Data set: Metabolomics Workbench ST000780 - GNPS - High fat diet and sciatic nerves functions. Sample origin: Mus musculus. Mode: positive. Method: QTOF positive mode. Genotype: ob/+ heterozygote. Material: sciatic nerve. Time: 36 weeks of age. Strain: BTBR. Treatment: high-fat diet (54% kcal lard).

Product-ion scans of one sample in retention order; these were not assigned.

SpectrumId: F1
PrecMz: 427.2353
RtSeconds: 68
59.0626 = 337
100.1137 = 43
101.1134 = 72
195.0473 = 27
232.9929 = 84
337.8665 = 18
367.2415 = 73
410.2848 = 39
427.2347 = 1000
END

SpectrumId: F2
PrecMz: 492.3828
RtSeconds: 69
100.1080 = 64
100.1168 = 129
109.1025 = 34
109.1173 = 34
121.0984 = 142
135.1179 = 112
151.0983 = 238
163.1472 = 452
195.1143 = 90
219.2120 = 238
239.1543 = 349
251.0462 = 306
269.0597 = 159
307.1100 = 581
307.1223 = 113
363.1733 = 1000
363.1995 = 276
378.3276 = 188
419.2206 = 132
475.2830 = 351
475.3045 = 913
END

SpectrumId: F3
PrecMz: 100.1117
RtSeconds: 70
53.0412 = 36
55.0575 = 1000
59.0633 = 10
83.0878 = 624
100.1146 = 506
END

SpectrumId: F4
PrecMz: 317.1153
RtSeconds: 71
58.0689 = 59
67.0551 = 25
86.0977 = 33
95.0871 = 15
98.9768 = 61
136.9325 = 12
194.9614 = 21
196.9156 = 208
196.9535 = 37
197.0505 = 43
256.9412 = 41
256.9633 = 364
264.2460 = 66
274.9717 = 8
282.2424 = 34
282.2551 = 23
300.2646 = 55
300.2832 = 18
317.1155 = 1000
END

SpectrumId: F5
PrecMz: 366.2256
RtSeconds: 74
57.0751 = 23
70.0627 = 42
88.0769 = 1000
89.0662 = 29
98.9837 = 46
98.9943 = 39
100.1136 = 104
149.0234 = 43
155.0506 = 72
201.0631 = 44
211.1157 = 45
267.1682 = 38
267.1818 = 25
279.0937 = 226
321.2842 = 167
330.3043 = 28
331.2688 = 148
348.2959 = 65
349.2410 = 101
349.2739 = 174
366.2252 = 269
END

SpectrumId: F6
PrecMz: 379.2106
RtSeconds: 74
55.0563 = 56
83.0876 = 81
84.0881 = 42
98.9777 = 89
100.1129 = 1000
101.0600 = 92
101.1160 = 468
145.9131 = 55
149.0244 = 121
154.9317 = 180
172.9477 = 100
214.9533 = 336
232.9646 = 70
256.9644 = 207
256.9952 = 94
258.9199 = 73
258.9503 = 196
258.9726 = 98
279.0954 = 51
280.0936 = 51
305.2573 = 266
END

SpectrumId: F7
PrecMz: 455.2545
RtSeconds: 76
59.0628 = 891
83.0621 = 19
261.1091 = 11
321.2208 = 25
335.0522 = 13
395.2492 = 14
395.2857 = 112
455.2565 = 1000
END

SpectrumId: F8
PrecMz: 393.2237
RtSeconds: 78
83.0869 = 26
109.1029 = 35
110.1053 = 25
122.1057 = 51
149.0236 = 92
164.1478 = 26
165.1559 = 26
166.1725 = 35
210.1898 = 35
247.2399 = 67
248.2442 = 87
265.2530 = 85
266.2569 = 463
284.2623 = 65
292.1686 = 26
339.2857 = 38
340.2932 = 682
357.3156 = 52
358.3007 = 1000
376.2943 = 46
376.3196 = 212
393.2223 = 66
END

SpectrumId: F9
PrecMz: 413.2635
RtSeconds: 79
59.0615 = 12
88.0788 = 6
100.1181 = 16
146.8779 = 17
148.8896 = 58
190.9353 = 9
232.9825 = 208
250.9911 = 27
293.0017 = 221
293.1685 = 12
311.0161 = 61
314.2748 = 8
321.2047 = 30
339.2151 = 17
353.0230 = 30
353.0594 = 43
413.2626 = 1000
END

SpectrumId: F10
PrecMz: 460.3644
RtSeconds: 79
70.0671 = 19
79.0555 = 10
88.0768 = 713
119.0880 = 67
135.0817 = 20
135.0915 = 20
147.1286 = 28
231.0985 = 9
288.2718 = 130
291.1699 = 19
306.2800 = 160
355.2776 = 43
415.2067 = 126
419.1832 = 137
442.2749 = 78
442.3130 = 36
443.2634 = 36
460.3622 = 1000
END

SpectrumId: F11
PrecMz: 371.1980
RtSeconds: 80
59.0618 = 118
59.0696 = 60
83.0497 = 27
95.0829 = 43
116.9666 = 122
129.0540 = 33
134.9821 = 42
159.0179 = 214
165.0305 = 28
195.0358 = 210
211.0547 = 32
215.0820 = 101
215.0956 = 53
232.9776 = 33
266.9962 = 36
268.2633 = 54
268.2795 = 48
310.9937 = 99
328.9967 = 26
335.2932 = 53
336.2940 = 67
371.1976 = 1000
END

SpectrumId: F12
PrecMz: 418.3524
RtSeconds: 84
55.0570 = 7
59.0627 = 44
88.0773 = 27
119.0887 = 31
355.2924 = 117
365.3097 = 146
373.3064 = 55
383.2782 = 28
383.3229 = 19
401.3412 = 19
418.3505 = 1000
END

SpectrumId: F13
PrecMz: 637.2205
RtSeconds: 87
59.0634 = 116
133.0945 = 9
248.2129 = 8
291.2368 = 11
292.2375 = 10
293.2436 = 7
360.2309 = 7
620.4151 = 13
635.1719 = 10
635.4618 = 13
637.2181 = 1000
END

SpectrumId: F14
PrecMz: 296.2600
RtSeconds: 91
88.0759 = 146
116.9642 = 31
116.9723 = 75
121.0249 = 47
121.0652 = 47
149.0243 = 1000
149.1236 = 52
166.0072 = 183
184.0267 = 221
195.0331 = 208
196.0382 = 79
197.0489 = 139
205.0860 = 152
205.2198 = 61
222.0692 = 42
237.0765 = 44
237.1830 = 44
238.0842 = 164
240.0839 = 132
279.1614 = 47
279.1762 = 332
296.2591 = 915
END

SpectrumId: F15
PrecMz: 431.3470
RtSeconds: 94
59.0626 = 623
116.9690 = 101
134.9789 = 57
175.1495 = 8
195.0362 = 610
237.0827 = 635
267.1682 = 52
317.3138 = 11
340.2263 = 35
349.1730 = 72
371.1752 = 12
397.2585 = 38
431.3450 = 1000
END

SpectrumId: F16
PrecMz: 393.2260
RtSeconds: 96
59.0621 = 48
88.0749 = 44
113.0565 = 66
114.0634 = 33
122.1070 = 69
149.0259 = 723
167.0320 = 80
248.2396 = 98
266.2584 = 203
332.8768 = 113
333.1781 = 227
340.3005 = 516
358.2970 = 1000
393.2226 = 185
END

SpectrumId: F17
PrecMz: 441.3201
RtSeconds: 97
59.0631 = 153
100.1151 = 44
121.0648 = 97
133.0853 = 89
247.2100 = 52
291.2379 = 66
298.9542 = 38
315.1734 = 69
348.7178 = 21
382.1817 = 43
383.3090 = 86
441.3266 = 1000
END

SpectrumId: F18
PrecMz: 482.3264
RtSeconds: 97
89.0616 = 78
100.1138 = 431
119.0886 = 97
133.0859 = 333
155.0113 = 82
183.0403 = 147
195.0337 = 88
235.1420 = 253
249.1450 = 169
263.1261 = 96
283.1719 = 1000
288.2932 = 78
310.3116 = 564
315.2866 = 70
331.1453 = 282
339.2886 = 705
339.3055 = 188
357.0837 = 94
383.2143 = 362
447.2914 = 475
465.2365 = 214
465.3737 = 242
END

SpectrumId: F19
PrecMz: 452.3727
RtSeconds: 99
55.0581 = 11
59.0595 = 12
59.0644 = 8
88.0767 = 10
89.0609 = 10
100.1122 = 362
133.0859 = 85
195.0381 = 21
239.1457 = 144
258.2815 = 172
315.3116 = 18
351.1295 = 38
367.1884 = 49
408.1816 = 31
417.3282 = 83
435.3361 = 32
435.3599 = 42
435.3771 = 79
452.3740 = 1000
END

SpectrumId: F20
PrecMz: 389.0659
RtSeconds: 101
116.9680 = 293
134.9792 = 41
152.9880 = 16
195.0356 = 1000
329.0071 = 15
371.0546 = 211
389.0644 = 65
END

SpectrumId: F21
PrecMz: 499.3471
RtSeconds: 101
104.1065 = 19
105.1107 = 20
168.0752 = 17
184.0722 = 132
185.0794 = 63
186.0757 = 60
187.0782 = 16
373.9628 = 19
373.9789 = 13
393.1774 = 20
439.1914 = 28
457.1412 = 183
478.3363 = 7
481.3267 = 87
499.3464 = 1000
END

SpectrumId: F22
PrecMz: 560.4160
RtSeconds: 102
89.0615 = 20
121.0660 = 15
133.0866 = 40
162.9545 = 27
165.0916 = 23
177.1113 = 28
209.1121 = 18
221.1398 = 13
261.2194 = 41
305.2475 = 100
349.2695 = 27
359.1971 = 32
377.2283 = 14
403.2319 = 110
439.1887 = 166
455.3356 = 15
457.1910 = 11
477.0315 = 16
500.2435 = 161
501.2334 = 184
543.3858 = 411
560.4121 = 1000
END

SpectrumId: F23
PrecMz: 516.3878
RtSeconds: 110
87.0512 = 33
89.0642 = 119
93.0714 = 23
100.1131 = 12
121.0650 = 174
133.0881 = 134
165.0916 = 30
209.1112 = 153
261.2210 = 19
305.2327 = 61
305.2471 = 81
305.2611 = 20
315.1903 = 62
343.1976 = 22
344.2101 = 22
359.2079 = 472
499.2629 = 170
499.3599 = 1000
END

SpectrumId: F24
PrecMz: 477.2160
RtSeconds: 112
71.0496 = 19
83.0498 = 24
117.0103 = 89
129.0086 = 15
147.0204 = 61
159.0253 = 32
165.0308 = 150
183.0416 = 270
195.0312 = 30
229.0030 = 604
261.1212 = 21
271.0471 = 52
315.1646 = 17
319.1915 = 52
379.1109 = 211
417.1281 = 36
417.1558 = 116
434.2497 = 23
435.1684 = 1000
435.2029 = 21
442.3349 = 35
477.2137 = 649
END

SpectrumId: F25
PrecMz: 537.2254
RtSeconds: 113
59.0593 = 9
133.1112 = 9
148.8993 = 12
157.0345 = 7
195.0357 = 16
232.0807 = 6
232.9836 = 109
282.0556 = 9
319.1974 = 64
343.1947 = 507
361.2020 = 26
417.1503 = 16
417.1777 = 12
477.1575 = 38
477.1813 = 121
477.1994 = 108
477.2286 = 8
478.1781 = 50
504.1196 = 30
520.3165 = 18
537.2224 = 1000
END

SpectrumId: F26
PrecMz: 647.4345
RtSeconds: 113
100.1108 = 12
195.0300 = 12
237.0869 = 18
343.1950 = 1000
344.9849 = 17
361.2128 = 28
365.1746 = 11
367.1487 = 23
367.1852 = 17
367.2880 = 17
453.1663 = 13
645.3505 = 15
647.4279 = 634
END

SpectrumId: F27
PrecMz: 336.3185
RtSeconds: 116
59.0632 = 16
67.0570 = 15
69.0727 = 28
71.0870 = 23
83.0865 = 30
89.0605 = 209
95.0861 = 30
97.1063 = 17
107.0716 = 19
116.9693 = 20
119.0852 = 23
133.0859 = 91
133.1003 = 24
135.1192 = 19
151.0959 = 1000
195.0368 = 35
226.2149 = 18
237.0796 = 21
237.0953 = 15
301.2883 = 86
319.2881 = 559
336.3221 = 497
END

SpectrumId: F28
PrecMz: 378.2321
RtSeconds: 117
59.0599 = 14
100.1143 = 52
201.0496 = 40
238.9601 = 29
257.9706 = 15
279.0927 = 559
284.9593 = 16
284.9760 = 16
319.1955 = 1000
320.1937 = 51
337.1576 = 17
337.2112 = 56
361.3333 = 27
378.2301 = 155
END

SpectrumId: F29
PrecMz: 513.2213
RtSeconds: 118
116.9664 = 19
133.0870 = 10
146.8733 = 17
148.8890 = 32
184.0736 = 14
185.0782 = 47
186.0723 = 6
195.0352 = 133
217.0151 = 6
232.9841 = 184
250.9956 = 19
289.2458 = 11
319.1942 = 148
327.2039 = 8
337.1991 = 8
367.2774 = 39
390.9632 = 13
513.2231 = 1000
END

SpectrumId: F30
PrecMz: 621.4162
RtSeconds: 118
184.0719 = 17
267.1680 = 26
319.1955 = 49
341.1811 = 36
341.2031 = 28
367.2716 = 31
385.2758 = 14
385.2994 = 10
426.3587 = 48
427.3622 = 211
472.1843 = 12
517.1586 = 8
517.1891 = 26
522.3570 = 202
538.2619 = 12
541.4591 = 12
561.2217 = 19
561.2507 = 8
561.2925 = 13
561.3209 = 17
619.4323 = 13
621.4205 = 1000
END

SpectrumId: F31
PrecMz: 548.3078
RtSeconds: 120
86.0986 = 14
104.1084 = 72
116.9683 = 63
119.0866 = 223
124.9992 = 9
133.0669 = 29
135.0760 = 13
162.9530 = 22
166.0619 = 15
184.0727 = 293
195.0361 = 617
243.0962 = 18
263.1231 = 34
307.1146 = 15
397.1976 = 69
411.1782 = 22
433.2086 = 23
489.2337 = 239
492.2768 = 98
530.3594 = 83
531.2731 = 524
548.3090 = 1000
END

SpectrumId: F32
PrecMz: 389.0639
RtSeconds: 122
116.9685 = 315
134.9787 = 42
152.9888 = 17
195.0358 = 1000
329.0087 = 15
371.0548 = 204
389.0656 = 72
END

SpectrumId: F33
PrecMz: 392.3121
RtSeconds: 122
81.0200 = 8
100.1181 = 22
113.0580 = 16
149.0219 = 47
149.0315 = 16
150.0256 = 21
164.1048 = 11
167.0303 = 11
177.1200 = 17
196.0425 = 27
197.0371 = 12
262.1797 = 283
271.9283 = 14
271.9361 = 21
276.1919 = 122
279.1722 = 22
339.2974 = 8
357.2800 = 25
374.2976 = 133
375.2978 = 34
375.3276 = 25
392.3126 = 1000
END

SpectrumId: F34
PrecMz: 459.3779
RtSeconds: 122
59.0628 = 690
88.0748 = 25
338.9556 = 65
338.9777 = 49
399.2609 = 18
402.0760 = 35
402.0972 = 53
442.3181 = 93
459.3762 = 1000
END

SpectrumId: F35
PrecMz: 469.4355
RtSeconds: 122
55.0586 = 62
83.0891 = 57
100.1141 = 903
116.9691 = 113
195.0387 = 402
283.1787 = 35
284.1854 = 71
328.2895 = 73
328.3055 = 38
452.3580 = 134
469.4357 = 1000
END

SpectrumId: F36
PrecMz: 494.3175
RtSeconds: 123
104.1077 = 24
116.9677 = 157
133.0875 = 18
134.9780 = 27
152.9878 = 14
195.0356 = 1000
252.2629 = 12
282.2831 = 83
300.2888 = 86
477.3113 = 34
494.3227 = 227
END

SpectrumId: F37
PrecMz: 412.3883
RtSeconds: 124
59.0632 = 850
59.9855 = 19
60.0598 = 50
69.0740 = 15
83.0902 = 45
100.1136 = 355
119.0881 = 27
148.8936 = 22
149.0254 = 30
175.1244 = 32
195.0394 = 17
217.0204 = 90
218.0224 = 59
232.9863 = 218
250.9998 = 39
293.0047 = 176
311.0189 = 43
336.3315 = 45
352.0311 = 34
352.0536 = 109
394.2896 = 48
412.3903 = 1000
END

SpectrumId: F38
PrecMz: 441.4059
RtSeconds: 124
88.0784 = 441
139.0205 = 41
172.9451 = 139
173.0184 = 93
267.2883 = 489
269.2960 = 58
319.1979 = 503
321.1884 = 126
321.2087 = 252
336.3261 = 1000
342.3073 = 716
364.2230 = 67
366.2756 = 202
367.2621 = 67
381.2281 = 344
383.3105 = 605
398.2734 = 903
406.2728 = 142
423.2924 = 977
424.3454 = 435
441.4054 = 802
END

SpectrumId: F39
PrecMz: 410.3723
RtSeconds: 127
57.0706 = 6
59.0627 = 396
71.0863 = 11
100.1137 = 9
113.1303 = 7
115.0779 = 7
149.0239 = 152
167.0353 = 24
261.1447 = 15
279.1572 = 13
352.3192 = 42
357.3002 = 21
375.2444 = 15
393.2259 = 50
393.3269 = 11
410.3732 = 1000
END

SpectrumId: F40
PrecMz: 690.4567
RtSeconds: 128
221.1197 = 55
259.1675 = 810
262.0806 = 60
267.1254 = 45
395.2392 = 74
464.3255 = 80
496.3422 = 144
516.3450 = 63
527.1898 = 74
527.2123 = 380
543.2933 = 447
561.2871 = 165
599.3473 = 240
599.3691 = 298
617.3569 = 46
617.3828 = 92
630.3027 = 1000
630.3446 = 70
637.4069 = 47
655.4072 = 95
673.4393 = 72
690.4525 = 949
END

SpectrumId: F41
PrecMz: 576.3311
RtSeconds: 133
119.0857 = 273
129.0558 = 7
133.0648 = 55
135.0823 = 12
235.1510 = 15
263.1275 = 114
279.1213 = 7
307.1153 = 36
397.1999 = 99
411.1797 = 48
531.2723 = 663
576.3291 = 1000
END

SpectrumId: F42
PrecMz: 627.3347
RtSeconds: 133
97.0762 = 849
195.0362 = 76
239.0018 = 42
487.2994 = 209
504.2760 = 122
507.2564 = 122
510.3698 = 153
554.2522 = 96
610.2635 = 334
627.3296 = 1000
END

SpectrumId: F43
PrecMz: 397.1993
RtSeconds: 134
119.0866 = 1000
133.0640 = 233
149.0255 = 509
150.0253 = 280
195.0411 = 63
195.1321 = 72
197.1349 = 127
203.1017 = 73
204.1796 = 83
263.1267 = 166
263.1385 = 63
270.2359 = 64
288.2437 = 295
295.1892 = 263
296.1979 = 824
315.1667 = 92
356.1916 = 109
356.2250 = 109
380.2180 = 370
380.2930 = 583
380.3357 = 101
397.1960 = 804
END

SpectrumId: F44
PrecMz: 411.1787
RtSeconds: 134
59.0660 = 13
133.0648 = 42
133.0808 = 12
149.0234 = 60
150.0237 = 18
167.0341 = 17
215.1098 = 12
217.0177 = 1000
262.1470 = 18
296.3663 = 10
304.6969 = 10
310.1692 = 103
351.2251 = 52
394.2252 = 21
411.1780 = 82
END

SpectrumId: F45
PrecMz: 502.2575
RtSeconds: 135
88.0775 = 20
100.1196 = 51
118.9219 = 107
161.9665 = 126
195.0287 = 10
292.3004 = 133
361.2781 = 69
379.2438 = 56
441.2108 = 1000
459.2194 = 194
459.2521 = 93
485.3557 = 32
END

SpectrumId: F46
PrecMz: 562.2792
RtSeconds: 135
118.9187 = 20
136.9352 = 24
161.9615 = 27
162.9566 = 13
235.9992 = 12
361.2419 = 15
379.2473 = 20
441.1688 = 16
441.2081 = 718
459.2138 = 117
501.1676 = 32
502.2601 = 1000
503.2687 = 41
520.2485 = 36
524.2301 = 12
524.2608 = 18
531.2781 = 54
562.2853 = 184
END

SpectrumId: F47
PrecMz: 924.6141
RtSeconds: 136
133.0873 = 14
195.1234 = 307
217.0187 = 18
377.3282 = 512
394.3521 = 1000
411.0461 = 62
412.0501 = 27
486.2969 = 10
531.2581 = 31
531.2811 = 32
802.4435 = 18
924.6142 = 127
END

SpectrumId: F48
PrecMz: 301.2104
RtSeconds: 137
98.9762 = 7
132.9339 = 30
133.0922 = 8
180.9772 = 115
188.9961 = 20
240.9928 = 9
245.0571 = 12
283.2794 = 64
283.2880 = 34
301.2108 = 1000
END

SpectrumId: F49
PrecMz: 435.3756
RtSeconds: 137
59.0633 = 316
80.9490 = 20
89.0724 = 5
116.9673 = 10
177.1173 = 30
195.0325 = 92
198.1820 = 32
279.2172 = 28
295.1874 = 58
295.2104 = 29
314.9847 = 103
315.0013 = 33
375.3296 = 87
377.1988 = 204
377.2127 = 33
393.1741 = 19
400.2699 = 23
435.3799 = 1000
END

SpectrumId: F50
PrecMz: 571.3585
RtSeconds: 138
89.0602 = 22
116.9673 = 84
133.0830 = 35
134.9777 = 37
195.0359 = 1000
217.0190 = 229
314.9898 = 122
371.2283 = 30
372.2338 = 93
372.2492 = 28
377.2659 = 114
429.9852 = 40
447.2194 = 63
447.2354 = 20
453.1774 = 66
460.0269 = 56
508.2785 = 312
511.2073 = 641
511.2404 = 28
513.2629 = 22
513.2743 = 46
529.2256 = 42
END

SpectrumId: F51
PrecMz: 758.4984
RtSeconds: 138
184.0722 = 60
195.0356 = 12
235.9921 = 16
266.9976 = 11
281.0561 = 58
341.0180 = 35
355.0706 = 23
415.0374 = 19
429.0930 = 11
429.1154 = 18
441.2077 = 517
441.9913 = 30
459.2149 = 70
464.3135 = 10
502.2602 = 1000
502.3159 = 26
503.1228 = 30
520.2689 = 12
635.2368 = 13
698.1751 = 28
698.2665 = 28
758.4992 = 556
END

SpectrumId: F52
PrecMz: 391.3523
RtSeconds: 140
57.0732 = 31
59.0628 = 475
71.0873 = 42
113.1333 = 23
116.9677 = 62
117.9699 = 33
149.0235 = 1000
161.1353 = 18
167.0320 = 102
171.1172 = 19
177.0872 = 31
195.0344 = 215
196.0401 = 95
197.0453 = 165
207.0995 = 42
229.0768 = 22
271.0817 = 24
279.1565 = 98
356.2884 = 126
356.3044 = 25
373.0618 = 110
391.3536 = 675
END

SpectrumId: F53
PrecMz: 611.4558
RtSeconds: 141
195.0340 = 68
232.9831 = 53
268.0016 = 46
281.1788 = 70
281.1934 = 58
282.0554 = 43
292.9926 = 39
295.1960 = 1000
313.2079 = 168
355.2151 = 107
355.2379 = 91
387.1271 = 68
411.1726 = 85
417.1620 = 52
489.2251 = 150
491.2277 = 82
491.2657 = 38
524.3626 = 45
551.1450 = 53
551.2382 = 45
551.2676 = 33
551.4346 = 916
END

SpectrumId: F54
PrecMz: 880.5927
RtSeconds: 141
119.0862 = 78
133.0689 = 18
151.0969 = 90
235.1533 = 15
263.1263 = 35
307.1197 = 32
333.2960 = 83
350.3278 = 127
350.3497 = 14
395.1824 = 11
397.2002 = 76
411.1987 = 11
502.2466 = 56
526.3002 = 16
529.5690 = 20
531.2727 = 1000
548.3065 = 483
818.5216 = 34
820.4200 = 10
820.5546 = 20
880.5859 = 255
END

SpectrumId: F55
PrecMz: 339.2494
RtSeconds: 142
59.0626 = 35
81.0702 = 12
98.9772 = 137
114.9648 = 17
158.9970 = 147
171.0240 = 6
180.9934 = 6
195.0424 = 39
219.0145 = 104
219.0557 = 75
279.0752 = 31
339.2526 = 1000
END

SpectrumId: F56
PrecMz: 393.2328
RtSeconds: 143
113.1288 = 240
116.9724 = 550
149.0208 = 1000
149.0402 = 138
212.9239 = 247
272.9444 = 93
279.1700 = 283
311.2611 = 149
319.1911 = 606
319.2018 = 505
337.2055 = 104
358.1972 = 214
393.2319 = 448
END

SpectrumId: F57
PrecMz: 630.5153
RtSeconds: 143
55.0566 = 23
83.0879 = 27
89.0598 = 35
100.1134 = 249
119.0867 = 278
133.0652 = 61
133.0863 = 63
134.0888 = 22
135.0789 = 22
177.1144 = 23
178.1151 = 43
263.1271 = 97
307.1026 = 33
397.2041 = 138
411.1824 = 60
415.2516 = 68
416.2590 = 173
417.2400 = 31
417.2626 = 176
519.0054 = 25
531.2709 = 1000
613.4689 = 38
END

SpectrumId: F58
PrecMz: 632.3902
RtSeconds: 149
100.1121 = 123
119.0831 = 70
195.0388 = 33
237.1652 = 72
253.0987 = 23
300.2959 = 45
309.1336 = 52
327.2278 = 103
328.2298 = 141
350.0628 = 68
350.3062 = 38
395.1880 = 29
413.1919 = 31
488.2814 = 82
520.9961 = 30
533.2878 = 186
533.3505 = 124
547.3588 = 155
549.0552 = 24
572.3669 = 42
597.1199 = 31
632.3922 = 1000
END

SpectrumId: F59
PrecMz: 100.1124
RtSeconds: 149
53.0420 = 47
55.0576 = 1000
59.0632 = 18
83.0870 = 731
83.1088 = 13
100.1141 = 566
END

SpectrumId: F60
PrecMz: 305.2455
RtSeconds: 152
69.0382 = 55
70.0363 = 16
111.0908 = 136
111.1020 = 50
113.0600 = 373
114.0620 = 237
114.0786 = 30
195.0341 = 13
195.0529 = 26
288.1494 = 79
305.2432 = 1000
END

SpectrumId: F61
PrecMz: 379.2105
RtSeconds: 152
100.1133 = 103
101.0579 = 38
149.0229 = 470
154.9310 = 94
195.0267 = 105
202.0618 = 80
214.9541 = 83
217.0175 = 124
280.0894 = 94
280.0999 = 126
280.1164 = 220
321.2079 = 1000
END

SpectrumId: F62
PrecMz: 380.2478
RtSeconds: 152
149.0296 = 75
150.0863 = 37
185.0079 = 18
193.1425 = 65
195.0450 = 55
195.1307 = 18
219.0682 = 29
222.1455 = 192
222.1573 = 46
238.1427 = 78
251.0434 = 42
264.2610 = 21
281.0992 = 22
320.2133 = 47
321.2100 = 1000
322.2065 = 63
334.2722 = 24
339.1855 = 102
339.2191 = 72
363.2570 = 34
363.2893 = 84
380.2486 = 165
END

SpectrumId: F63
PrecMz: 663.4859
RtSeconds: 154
321.2107 = 1000
322.2152 = 46
339.2204 = 130
380.2537 = 25
381.2376 = 166
522.2822 = 11
522.3354 = 16
547.3505 = 49
603.4637 = 854
604.4469 = 17
END
